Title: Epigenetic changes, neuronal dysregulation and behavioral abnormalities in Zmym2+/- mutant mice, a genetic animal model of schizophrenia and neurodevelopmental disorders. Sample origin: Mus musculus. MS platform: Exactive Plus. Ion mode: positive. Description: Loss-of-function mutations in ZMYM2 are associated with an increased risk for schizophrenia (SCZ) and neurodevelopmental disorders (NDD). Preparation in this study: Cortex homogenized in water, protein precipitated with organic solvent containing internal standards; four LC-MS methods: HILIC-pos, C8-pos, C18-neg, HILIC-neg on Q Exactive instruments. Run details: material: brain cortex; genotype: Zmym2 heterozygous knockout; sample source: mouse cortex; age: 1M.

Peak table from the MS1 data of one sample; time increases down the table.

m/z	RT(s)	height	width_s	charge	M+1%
603.534	604	1.4e5	3	1	48
824.699	604	1.3e5	4	1	64
688.623	604	1.3e5	4	1	53
583.567	604	1.7e5	3	-	-
842.709	604	5.1e5	3	-	-
614.610	604	8.1e4	3	-	-
880.665	604	7.5e4	3	-	-
605.550	605	2.8e5	4	1	46
657.623	605	1.3e5	6	-	-
828.587	605	1.1e5	3	1	48
584.570	605	7.3e4	3	-	-
607.567	605	5.1e5	4	1	41
843.712	605	2.9e5	3	1	22
806.606	605	2.8e5	3	1	43
591.497	605	1.5e5	9	1	36
587.547	605	1.3e5	25	-	-
656.620	606	3.0e5	6	-	-
837.645	606	9.6e4	3	-	-
663.533	606	2.4e5	6	-	-
644.612	606	7.7e4	5	-	-
649.566	607	1.5e5	6	-	-
664.537	607	1.1e5	5	-	-
880.680	608	8.6e4	3	1	62
852.667	608	1.6e5	3	1	45
367.321	608	1.3e5	5	-	-
922.662	608	7.5e4	4	1	56
841.718	608	1.2e5	5	-	-
683.603	608	7.1e4	8	-	-
629.549	609	6.0e5	4	1	45
501.465	609	1.9e5	6	1	40
682.600	609	1.5e5	5	-	-
687.555	609	1.0e5	8	-	-
624.594	610	2.1e5	5	-	-
786.601	610	7.1e4	2	-	-
802.634	610	2.0e5	5	1	68
638.610	610	1.4e5	4	1	41
569.435	610	1.3e5	34	-	-
645.524	610	1.1e5	4	1	59
791.638	610	1.0e5	6	-	-
497.513	610	1.0e5	5	-	-
339.290	610	2.8e5	3	-	-
479.483	610	2.1e5	6	1	35
674.609	610	1.7e5	3	1	48
868.606	610	1.7e5	5	1	56
626.609	610	7.1e4	5	-	-
951.641	610	1.9e5	4	1	57
609.583	610	1.2e5	4	-	-
625.598	610	8.6e4	4	-	-
268.300	610	7.1e4	3	-	-
679.565	611	3.2e5	3	1	43
496.510	611	2.4e5	6	-	-
934.651	611	1.2e5	3	1	60
890.587	611	1.0e5	3	1	36
554.464	611	1.3e5	33	-	-
389.306	611	7.6e4	4	-	-
640.625	611	7.4e4	5	-	-
631.565	611	3.3e5	5	1	44
772.623	611	1.0e5	6	-	-
786.683	611	1.3e5	6	1	61
848.697	612	6.4e5	3	1	55
852.687	612	1.1e5	4	1	51
681.579	612	9.4e4	4	-	-
826.714	612	2.4e5	4	1	60
810.640	612	1.2e5	4	-	-
829.653	612	7.1e4	8	-	-
673.576	613	5.3e5	5	1	48
689.549	613	1.1e5	5	1	42
863.661	613	9.3e4	8	1	73
822.684	613	9.1e4	5	-	-
668.620	613	3.4e5	5	1	47
682.636	613	9.7e4	5	1	43
873.706	613	8.6e4	5	1	37
584.563	613	2.6e5	4	1	40
589.517	613	1.7e5	4	1	37
828.648	613	1.0e5	5	-	-
892.679	614	2.3e5	4	1	63
598.579	614	7.8e4	5	1	61
655.565	614	2.1e5	5	-	-
632.635	615	2.5e5	3	1	53
872.640	615	2.1e5	5	1	53
688.601	615	1.4e5	3	1	45
536.542	615	1.1e5	6	-	-
832.680	616	7.8e4	4	1	68
522.526	616	3.5e5	5	1	38
856.726	616	2.8e5	5	1	57
527.481	616	1.8e5	6	1	38
601.561	616	1.6e5	10	-	-
505.499	616	1.2e5	5	1	41
817.718	616	2.0e5	4	1	50
817.655	617	1.2e5	6	-	-
621.488	617	8.3e4	6	-	-
600.558	618	3.5e5	9	-	-
804.587	618	7.6e4	4	-	-
605.513	618	2.2e5	9	1	38
782.606	618	1.4e5	4	1	52
698.631	619	2.6e5	6	1	42
689.571	619	6.2e5	6	1	45
705.545	619	1.9e5	6	1	46
894.697	619	6.6e5	3	1	55
699.592	619	2.3e5	4	1	50
